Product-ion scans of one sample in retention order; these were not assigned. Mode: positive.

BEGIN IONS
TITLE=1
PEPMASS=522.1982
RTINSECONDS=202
110.0712 999
267.1182 97
269.1292 163
357.1427 107
435.1631 122
448.1943 94
476.1932 169
494.2002 181
504.1931 130
522.1970 866
END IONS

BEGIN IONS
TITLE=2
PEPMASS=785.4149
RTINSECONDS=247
133.0890 22
299.1021 22
339.1381 19
403.1967 23
431.1877 29
461.2497 19
512.2919 31
528.2963 24
532.2734 23
785.4138 999
END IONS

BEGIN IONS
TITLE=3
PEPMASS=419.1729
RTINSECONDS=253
133.0647 155
151.0396 307
159.0814 378
241.0855 257
265.0869 452
267.0978 157
283.0975 999
284.0992 158
309.1140 607
310.1147 159
END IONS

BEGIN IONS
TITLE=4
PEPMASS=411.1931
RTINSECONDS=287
223.0922 73
242.1163 89
244.1210 208
245.1285 733
246.1312 119
258.1363 93
286.1288 109
287.1396 999
288.1406 175
305.1494 283
END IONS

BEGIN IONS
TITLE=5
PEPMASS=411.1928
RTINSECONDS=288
242.1168 94
244.1225 260
245.1287 822
246.1327 103
258.1362 123
259.1435 100
286.1317 139
287.1393 999
288.1314 131
305.1498 249
END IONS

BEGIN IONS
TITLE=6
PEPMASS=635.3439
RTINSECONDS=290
357.1451 69
387.1919 999
388.1955 166
464.2176 140
465.2253 145
466.2326 76
510.2570 147
511.2650 103
589.2983 75
END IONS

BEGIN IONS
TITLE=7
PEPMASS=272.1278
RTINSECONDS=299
123.0803 118
198.0914 230
199.0990 333
211.0993 113
212.1079 679
213.1139 266
226.1231 137
257.1062 646
258.1111 122
272.1296 999
END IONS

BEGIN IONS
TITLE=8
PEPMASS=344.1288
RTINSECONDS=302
123.0422 37
139.0747 23
151.0390 99
181.0879 44
193.0876 32
194.0967 302
195.1011 32
197.0792 21
326.1190 46
344.1282 999
END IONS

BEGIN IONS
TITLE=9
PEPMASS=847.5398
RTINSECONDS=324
339.2686 108
357.2791 999
358.2827 267
END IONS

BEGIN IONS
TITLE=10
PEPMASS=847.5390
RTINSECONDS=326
215.1785 40
339.2698 123
357.2792 999
358.2819 263
END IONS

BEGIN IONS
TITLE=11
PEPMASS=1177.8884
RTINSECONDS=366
339.2675 65
340.2687 41
357.2788 999
358.2826 241
359.2880 41
375.2888 244
376.2942 47
622.0311 48
END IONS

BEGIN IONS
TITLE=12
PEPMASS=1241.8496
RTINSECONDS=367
339.2692 62
355.2632 129
357.2790 791
358.2823 206
373.2737 498
374.2771 129
375.2893 332
376.2933 77
391.2849 999
392.2885 308
END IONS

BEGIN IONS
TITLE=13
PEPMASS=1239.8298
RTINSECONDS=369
309.2580 72
355.2639 204
356.2676 55
373.2743 669
374.2780 179
391.2847 999
392.2879 270
393.2911 40
END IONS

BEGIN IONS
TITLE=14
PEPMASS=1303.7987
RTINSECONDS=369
309.2578 54
355.2642 164
356.2679 43
373.2742 561
374.2764 136
391.2843 999
392.2879 265
393.2926 41
END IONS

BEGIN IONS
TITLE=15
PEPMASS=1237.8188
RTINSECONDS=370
309.2584 78
337.2538 41
355.2635 193
356.2674 50
373.2741 642
374.2778 163
391.2846 999
392.2878 260
END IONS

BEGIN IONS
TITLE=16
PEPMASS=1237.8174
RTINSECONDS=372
309.2571 52
355.2641 211
356.2672 48
371.2585 161
372.2624 53
373.2741 649
374.2776 163
389.2688 145
391.2849 999
392.2877 259
END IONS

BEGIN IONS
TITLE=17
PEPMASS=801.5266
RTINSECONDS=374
373.2738 89
391.2856 86
411.2511 959
412.2557 248
413.2661 999
414.2697 250
END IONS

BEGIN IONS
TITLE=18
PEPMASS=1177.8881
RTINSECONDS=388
339.2688 116
357.2798 999
358.2827 511
359.2858 62
375.2898 344
376.2932 91
767.5834 58
785.5936 272
786.5969 158
787.6000 42
END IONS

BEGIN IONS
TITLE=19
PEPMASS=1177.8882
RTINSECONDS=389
339.2689 94
357.2798 999
358.2827 402
359.2856 48
375.2899 260
376.2933 69
785.5935 192
786.5970 106
END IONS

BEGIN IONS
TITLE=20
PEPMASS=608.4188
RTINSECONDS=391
339.2692 87
357.2790 999
358.2822 288
413.2357 77
429.2323 82
431.2471 235
447.2413 128
449.2566 266
450.2610 81
467.2698 138
END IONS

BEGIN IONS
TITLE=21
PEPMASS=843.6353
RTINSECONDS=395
123.0418 64
181.0829 61
357.2808 116
397.3100 999
398.3142 321
413.3041 71
415.3211 462
416.3205 120
449.2860 76
452.2743 59
END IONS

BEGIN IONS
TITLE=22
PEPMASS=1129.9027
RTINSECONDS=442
323.2736 45
341.2842 139
359.2948 999
360.2981 267
END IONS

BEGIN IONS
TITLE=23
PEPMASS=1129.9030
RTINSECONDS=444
195.1379 43
323.2737 67
341.2843 190
342.2877 51
359.2951 999
360.2982 339
361.3012 41
END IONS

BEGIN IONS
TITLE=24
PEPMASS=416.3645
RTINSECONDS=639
123.0797 77
150.0672 389
151.0747 999
152.0795 131
163.0749 43
177.0907 70
191.1062 323
416.3644 405
END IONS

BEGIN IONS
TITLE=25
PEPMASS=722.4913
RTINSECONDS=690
439.2040 131
495.2659 816
496.2701 267
551.3284 999
552.3333 332
607.3909 838
608.3954 388
663.4532 600
664.4576 261
685.4370 161
END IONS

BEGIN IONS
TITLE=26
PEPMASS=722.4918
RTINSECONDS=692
439.2043 164
495.2664 873
496.2699 288
551.3292 999
552.3323 357
607.3907 953
608.3941 367
663.4532 566
664.4573 262
685.4365 124
END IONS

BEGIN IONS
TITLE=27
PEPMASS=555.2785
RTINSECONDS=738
123.0416 999
137.0580 414
181.0829 612
193.0839 471
195.0998 514
209.0782 531
223.0951 430
237.1096 561
255.1197 367
267.1206 429
END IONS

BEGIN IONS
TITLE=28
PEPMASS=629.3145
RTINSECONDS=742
123.0415 498
137.0563 375
181.0838 352
209.0777 339
237.1081 344
255.1204 440
313.1635 342
323.1454 318
329.1552 999
341.1583 332
END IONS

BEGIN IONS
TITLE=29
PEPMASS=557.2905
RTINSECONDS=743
123.0411 999
181.0830 867
195.0989 600
197.0782 466
209.0784 568
223.0933 487
237.1096 433
255.1194 462
313.1625 500
557.2919 457
END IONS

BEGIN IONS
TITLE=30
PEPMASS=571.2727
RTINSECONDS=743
123.0416 750
137.0573 379
181.0832 487
197.0796 527
209.0773 577
237.1101 345
255.1200 372
313.1622 496
325.1606 346
329.1567 999
END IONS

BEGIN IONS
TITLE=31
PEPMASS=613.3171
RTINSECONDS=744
123.0412 798
137.0563 531
181.0835 568
195.1002 455
197.0775 438
209.0784 468
255.1202 504
313.1636 617
329.1567 999
341.1564 434
END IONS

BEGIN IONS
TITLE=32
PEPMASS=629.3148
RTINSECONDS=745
123.0409 290
137.0575 278
181.0837 390
197.0788 294
255.1212 287
311.1459 242
313.1626 296
325.1621 242
329.1573 999
341.1575 323
END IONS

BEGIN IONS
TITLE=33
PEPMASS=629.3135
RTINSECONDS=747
123.0419 544
137.0565 313
181.0826 458
195.1008 325
197.0780 371
209.0785 333
255.1204 371
313.1645 439
329.1574 999
341.1571 272
END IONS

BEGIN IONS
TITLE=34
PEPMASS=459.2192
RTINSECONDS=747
121.0624 218
123.0412 999
137.0576 413
181.0839 496
183.0620 468
197.0779 400
255.1210 832
269.1354 329
325.1643 318
329.1584 299
END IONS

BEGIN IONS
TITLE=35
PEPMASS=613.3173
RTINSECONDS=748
123.0409 712
181.0832 525
195.0989 369
209.0770 419
237.1111 400
255.1206 548
311.1458 387
313.1618 440
329.1559 999
341.1578 508
END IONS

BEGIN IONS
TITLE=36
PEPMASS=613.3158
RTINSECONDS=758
123.0415 930
137.0574 523
181.0831 640
195.0989 498
209.0783 505
251.1247 420
255.1203 781
295.1538 430
313.1612 646
329.1574 999
END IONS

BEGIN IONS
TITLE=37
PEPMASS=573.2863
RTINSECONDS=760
123.0410 899
137.0573 403
181.0834 446
183.0615 440
195.0979 349
197.0773 472
209.0772 324
255.1206 534
313.1640 429
329.1566 999
END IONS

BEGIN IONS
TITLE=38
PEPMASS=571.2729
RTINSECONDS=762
123.0402 908
137.0565 488
181.0836 699
183.0634 352
195.0977 460
197.0772 461
209.0792 410
255.1206 497
313.1611 403
329.1572 999
END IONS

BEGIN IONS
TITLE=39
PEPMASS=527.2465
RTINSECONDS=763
123.0413 999
177.0878 328
181.0827 646
193.0823 351
195.0983 374
197.0777 505
209.0787 746
223.0934 347
237.1092 453
267.1188 452
END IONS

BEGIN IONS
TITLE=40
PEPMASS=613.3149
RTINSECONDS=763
123.0407 777
137.0573 494
181.0826 578
195.0974 449
197.0778 460
209.0778 477
237.1102 480
255.1207 391
313.1614 784
329.1573 999
END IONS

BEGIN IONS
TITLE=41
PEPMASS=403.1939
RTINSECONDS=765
123.0413 468
137.0570 417
179.0721 112
181.0839 260
183.0632 249
197.0783 416
255.1211 999
271.1173 206
401.2208 155
403.1939 321
END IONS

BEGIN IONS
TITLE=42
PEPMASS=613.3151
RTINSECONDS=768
123.0411 778
137.0570 491
181.0827 509
195.0988 447
197.0783 531
209.0787 610
237.1095 455
311.1476 499
313.1596 436
329.1579 999
END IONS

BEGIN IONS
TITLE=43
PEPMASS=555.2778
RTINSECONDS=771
123.0412 999
137.0564 394
181.0834 783
193.0829 505
195.1004 410
197.0782 519
209.0760 480
235.1302 390
253.1044 480
255.1206 438
END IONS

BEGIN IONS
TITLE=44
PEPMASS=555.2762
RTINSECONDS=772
123.0412 838
137.0569 627
181.0826 999
193.0833 593
195.0974 677
197.0772 688
209.0787 626
237.1091 514
295.1502 470
313.1612 477
END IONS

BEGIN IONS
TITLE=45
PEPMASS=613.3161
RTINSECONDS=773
123.0417 893
137.0567 476
181.0836 754
195.0993 529
197.0784 605
209.0794 538
237.1082 453
295.1516 466
313.1604 617
329.1563 999
END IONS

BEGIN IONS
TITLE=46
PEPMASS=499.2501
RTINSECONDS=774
123.0416 999
137.0563 367
181.0840 809
195.0976 513
197.0768 404
209.0778 420
235.1297 352
237.1076 461
255.1209 605
499.2514 380
END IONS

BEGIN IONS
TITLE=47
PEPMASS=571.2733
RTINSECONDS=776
123.0409 797
137.0567 579
181.0844 822
195.0989 524
197.0783 608
209.0780 486
237.1097 483
255.1206 503
313.1618 426
329.1545 999
END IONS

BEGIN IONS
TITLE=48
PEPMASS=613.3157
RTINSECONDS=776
123.0419 652
137.0564 421
181.0831 685
195.0989 552
197.0786 502
209.0800 439
237.1101 482
255.1190 605
313.1618 648
329.1556 999
END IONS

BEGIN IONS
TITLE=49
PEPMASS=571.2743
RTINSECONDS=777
123.0418 999
137.0561 464
181.0835 783
195.0986 462
197.0783 640
209.0784 484
223.0940 339
253.1052 340
267.1182 362
329.1573 748
END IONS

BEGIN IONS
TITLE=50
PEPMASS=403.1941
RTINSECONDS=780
123.0405 568
137.0565 297
179.0672 226
181.0835 266
183.0625 425
197.0786 669
211.0943 175
255.1208 999
271.1152 261
329.1592 278
END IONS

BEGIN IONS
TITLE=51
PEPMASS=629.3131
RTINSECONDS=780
123.0406 506
137.0562 310
181.0821 447
197.0774 367
209.0776 385
255.1221 612
313.1622 429
323.1460 283
329.1570 999
341.1559 270
END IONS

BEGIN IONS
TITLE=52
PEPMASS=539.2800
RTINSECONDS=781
123.0421 999
179.0685 516
181.0835 664
209.0778 662
237.1069 634
255.1203 511
295.1141 508
295.1515 709
537.2665 486
539.2792 505
END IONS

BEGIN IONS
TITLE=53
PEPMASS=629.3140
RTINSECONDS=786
123.0411 756
137.0576 348
181.0833 628
195.0990 514
197.0771 437
209.0783 585
255.1193 508
313.1627 429
329.1573 999
341.1579 469
END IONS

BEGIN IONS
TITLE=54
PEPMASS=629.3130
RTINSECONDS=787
123.0408 787
137.0565 532
181.0841 553
195.0983 437
197.0776 511
209.0790 629
255.1211 476
313.1611 504
325.1630 385
329.1568 999
END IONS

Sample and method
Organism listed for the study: Homo sapiens
MS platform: maXis
Preparation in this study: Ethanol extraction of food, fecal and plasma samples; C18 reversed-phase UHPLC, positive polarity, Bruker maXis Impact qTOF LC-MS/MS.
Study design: A foodomics reference dataset profiling metabolites of many foods, beverages, feces and plasma by untargeted LC-MS/MS. Each run is a different food item, so there is no designed comparison between conditions.
Run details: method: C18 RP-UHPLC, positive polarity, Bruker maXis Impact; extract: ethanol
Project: CIAO C18-LC-MS/MS Positive Polarity
